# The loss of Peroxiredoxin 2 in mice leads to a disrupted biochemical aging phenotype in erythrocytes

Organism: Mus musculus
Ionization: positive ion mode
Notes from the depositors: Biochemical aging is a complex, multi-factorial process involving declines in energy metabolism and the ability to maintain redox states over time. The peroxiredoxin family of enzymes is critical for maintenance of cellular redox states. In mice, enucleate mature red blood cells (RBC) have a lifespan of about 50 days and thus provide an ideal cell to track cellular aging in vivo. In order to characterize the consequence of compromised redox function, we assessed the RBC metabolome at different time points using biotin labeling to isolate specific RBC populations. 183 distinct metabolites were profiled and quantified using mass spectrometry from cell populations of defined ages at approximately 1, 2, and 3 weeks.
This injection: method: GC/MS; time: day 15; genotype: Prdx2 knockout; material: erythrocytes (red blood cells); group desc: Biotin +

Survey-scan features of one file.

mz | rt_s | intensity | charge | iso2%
134.7 | 981 | 5.8e4 | - | -
357.2 | 981 | 6.0e4 | - | -
177.0 | 981 | 9.3e4 | - | -
131.1 | 981 | 7.8e4 | - | -
104.8 | 981 | 6.8e4 | - | -
340.1 | 981 | 6.7e4 | - | -
135.1 | 982 | 9.1e4 | - | -
71.2 | 982 | 8.1e4 | - | -
503.3 | 982 | 7.6e4 | - | -
76.0 | 982 | 7.4e4 | - | -
72.1 | 983 | 1.4e5 | - | -
67.0 | 983 | 8.5e4 | - | -
57.1 | 983 | 6.8e4 | - | -
155.1 | 983 | 6.7e4 | - | -
77.3 | 983 | 6.6e4 | - | -
295.2 | 983 | 6.3e4 | - | -
81.2 | 983 | 6.1e4 | - | -
97.0 | 983 | 5.8e4 | - | -
129.2 | 983 | 2.5e5 | - | -
75.0 | 983 | 2.4e5 | - | -
310.3 | 983 | 2.3e5 | - | -
280.3 | 983 | 1.7e5 | - | -
115.0 | 983 | 1.1e5 | - | -
340.3 | 983 | 9.7e4 | - | -
69.0 | 983 | 7.7e4 | - | -
56.1 | 983 | 6.9e4 | - | -
83.1 | 983 | 6.0e4 | - | -
126.9 | 983 | 6.0e4 | - | -
95.3 | 983 | 1.1e5 | - | -
190.5 | 983 | 1.0e5 | - | -
309.3 | 983 | 9.0e4 | - | -
328.0 | 983 | 8.8e4 | - | -
130.1 | 983 | 7.8e4 | - | -
55.2 | 983 | 7.2e4 | - | -
222.6 | 983 | 6.4e4 | - | -
326.0 | 983 | 9.1e4 | - | -
323.6 | 983 | 6.7e4 | - | -
203.3 | 984 | 8.7e4 | - | -
431.2 | 984 | 7.5e4 | - | -
326.6 | 984 | 8.6e4 | - | -
189.1 | 984 | 6.7e4 | - | -
204.9 | 985 | 1.2e5 | - | -
430.1 | 985 | 9.8e4 | - | -
266.1 | 985 | 8.1e4 | - | -
89.0 | 985 | 7.0e4 | - | -
279.0 | 985 | 7.2e4 | - | -
133.9 | 985 | 6.2e4 | - | -
82.1 | 985 | 6.0e4 | - | -
165.1 | 985 | 5.8e4 | - | -
280.2 | 985 | 1.4e5 | - | -
210.3 | 985 | 6.6e4 | - | -
223.1 | 986 | 6.7e4 | - | -
176.0 | 986 | 6.1e4 | - | -
327.1 | 986 | 1.7e5 | - | -
204.4 | 986 | 1.0e5 | - | -
338.7 | 986 | 6.3e4 | - | -
401.0 | 987 | 9.8e4 | - | -
210.0 | 987 | 7.6e4 | - | -
326.1 | 987 | 7.2e4 | - | -
414.9 | 987 | 1.4e5 | - | -
356.1 | 987 | 7.0e4 | - | -
430.2 | 987 | 9.1e4 | - | -
344.1 | 987 | 6.9e4 | - | -
221.2 | 988 | 2.0e5 | - | -
283.1 | 988 | 1.8e5 | 1 | -
176.6 | 988 | 6.0e4 | - | -
295.1 | 988 | 6.4e4 | - | -
328.1 | 988 | 6.1e4 | - | -
72.3 | 988 | 2.4e5 | - | -
340.3 | 988 | 8.2e4 | - | -
149.3 | 988 | 7.8e4 | - | -
326.2 | 988 | 1.1e5 | - | -
117.1 | 988 | 7.5e4 | - | -
197.2 | 988 | 6.7e4 | - | -
222.0 | 989 | 7.0e4 | - | -
251.0 | 989 | 7.0e4 | - | -
77.0 | 989 | 6.7e4 | - | -
192.8 | 989 | 1.6e5 | - | -
66.1 | 989 | 6.1e4 | - | -
131.1 | 989 | 8.4e4 | - | -
132.1 | 990 | 7.2e4 | - | -
313.3 | 990 | 9.2e4 | - | -
146.4 | 990 | 1.3e5 | - | -
280.0 | 990 | 9.2e4 | - | -
97.0 | 990 | 6.4e4 | - | -
72.3 | 990 | 2.0e5 | - | -
325.5 | 990 | 9.9e4 | - | -
221.4 | 991 | 6.5e4 | - | -
251.2 | 991 | 7.2e4 | - | -
202.8 | 991 | 7.0e4 | - | -
339.4 | 991 | 5.7e4 | - | -
343.0 | 991 | 1.3e5 | - | -
267.3 | 991 | 1.3e5 | - | -
324.6 | 991 | 1.2e5 | - | -
311.1 | 991 | 6.2e4 | - | -
249.2 | 992 | 9.6e4 | - | -
78.1 | 992 | 6.3e4 | - | -
176.2 | 992 | 6.7e4 | - | -
416.1 | 992 | 6.1e4 | - | -
177.0 | 992 | 8.7e4 | - | -
145.4 | 992 | 7.4e4 | - | -
253.1 | 993 | 7.3e4 | - | -
356.0 | 993 | 6.1e4 | - | -
190.0 | 993 | 6.2e4 | - | -
354.9 | 994 | 1.6e5 | - | -
415.2 | 994 | 8.6e4 | - | -
343.0 | 994 | 8.5e4 | - | -
119.0 | 994 | 8.4e4 | - | -
131.2 | 994 | 7.2e4 | - | -
268.0 | 994 | 5.9e4 | - | -
239.0 | 994 | 5.8e4 | - | -
132.6 | 995 | 1.0e5 | - | -
326.0 | 995 | 6.6e4 | - | -
280.4 | 995 | 1.7e5 | - | -
222.2 | 995 | 5.8e4 | - | -
204.8 | 996 | 1.9e5 | - | -
163.1 | 996 | 8.0e4 | - | -
401.0 | 996 | 7.2e4 | - | -
96.8 | 996 | 8.0e4 | - | -
176.3 | 996 | 6.4e4 | - | -
144.9 | 996 | 6.4e4 | - | -
327.0 | 996 | 1.7e5 | - | -
279.4 | 997 | 6.1e4 | - | -
280.0 | 997 | 7.6e4 | - | -
356.2 | 997 | 6.0e4 | - | -
266.1 | 998 | 1.1e5 | - | -
72.2 | 998 | 1.9e5 | - | -
220.8 | 998 | 1.4e5 | - | -
266.8 | 998 | 1.2e5 | - | -
265.1 | 998 | 1.4e5 | - | -
222.2 | 998 | 6.7e4 | - | -
219.2 | 998 | 5.9e4 | - | -
268.0 | 998 | 5.8e4 | - | -
95.5 | 998 | 1.0e5 | - | -
278.9 | 998 | 5.8e4 | - | -
191.6 | 999 | 1.3e5 | - | -
163.0 | 999 | 6.8e4 | - | -
328.0 | 999 | 6.4e4 | - | -
251.6 | 999 | 7.2e4 | - | -
132.6 | 999 | 1.0e5 | - | -
414.9 | 999 | 7.9e4 | - | -
266.2 | 999 | 6.7e4 | - | -
295.1 | 1000 | 6.7e4 | - | -
248.7 | 1000 | 5.8e4 | - | -
190.5 | 1000 | 8.0e4 | - | -
428.6 | 1000 | 5.9e4 | - | -
203.7 | 1000 | 9.2e4 | - | -
268.1 | 1001 | 6.2e4 | - | -
134.9 | 1001 | 1.0e5 | - | -
279.3 | 1001 | 9.7e4 | - | -
340.4 | 1001 | 8.9e4 | - | -
76.8 | 1001 | 7.4e4 | - | -
253.2 | 1001 | 6.4e4 | - | -
102.9 | 1001 | 7.1e4 | - | -
356.2 | 1001 | 6.3e4 | 1 | -
326.2 | 1001 | 6.6e4 | - | -
146.2 | 1002 | 1.2e5 | - | -
149.1 | 1002 | 9.3e4 | - | -
190.1 | 1002 | 7.5e4 | - | -
339.0 | 1002 | 6.3e4 | - | -
222.3 | 1002 | 8.1e4 | - | -
399.2 | 1002 | 6.7e4 | - | -
431.2 | 1002 | 6.5e4 | - | -
192.1 | 1002 | 1.3e5 | - | -
117.0 | 1002 | 9.7e4 | - | -
95.2 | 1002 | 9.0e4 | - | -
119.2 | 1002 | 6.9e4 | - | -
96.9 | 1003 | 8.4e4 | - | -
133.9 | 1003 | 7.0e4 | - | -
355.1 | 1003 | 1.6e5 | - | -
428.9 | 1003 | 1.6e5 | - | -
146.3 | 1003 | 8.3e4 | - | -
165.1 | 1003 | 6.1e4 | - | -
177.0 | 1003 | 9.4e4 | - | -
77.3 | 1003 | 7.0e4 | - | -
503.3 | 1003 | 5.9e4 | 1 | -
194.1 | 1004 | 6.1e4 | - | -
293.1 | 1004 | 5.9e4 | - | -
401.1 | 1004 | 7.9e4 | - | -
251.1 | 1004 | 7.9e4 | - | -
357.1 | 1004 | 6.1e4 | - | -
95.6 | 1004 | 9.2e4 | - | -
132.2 | 1004 | 7.1e4 | - | -
202.7 | 1004 | 6.5e4 | - | -
132.7 | 1005 | 2.0e5 | - | -
210.1 | 1005 | 1.0e5 | - | -
280.6 | 1005 | 2.6e5 | - | -
205.3 | 1005 | 1.4e5 | - | -
220.7 | 1005 | 8.4e4 | - | -
163.0 | 1005 | 6.1e4 | - | -
239.2 | 1005 | 5.7e4 | - | -
78.1 | 1005 | 6.9e4 | - | -
313.2 | 1005 | 5.8e4 | - | -
269.1 | 1005 | 6.3e4 | - | -
253.1 | 1005 | 6.0e4 | - | -
249.1 | 1006 | 9.5e4 | - | -
59.1 | 1006 | 8.5e4 | - | -
356.0 | 1006 | 6.0e4 | - | -
96.3 | 1006 | 2.1e5 | - | -
268.1 | 1006 | 6.1e4 | - | -
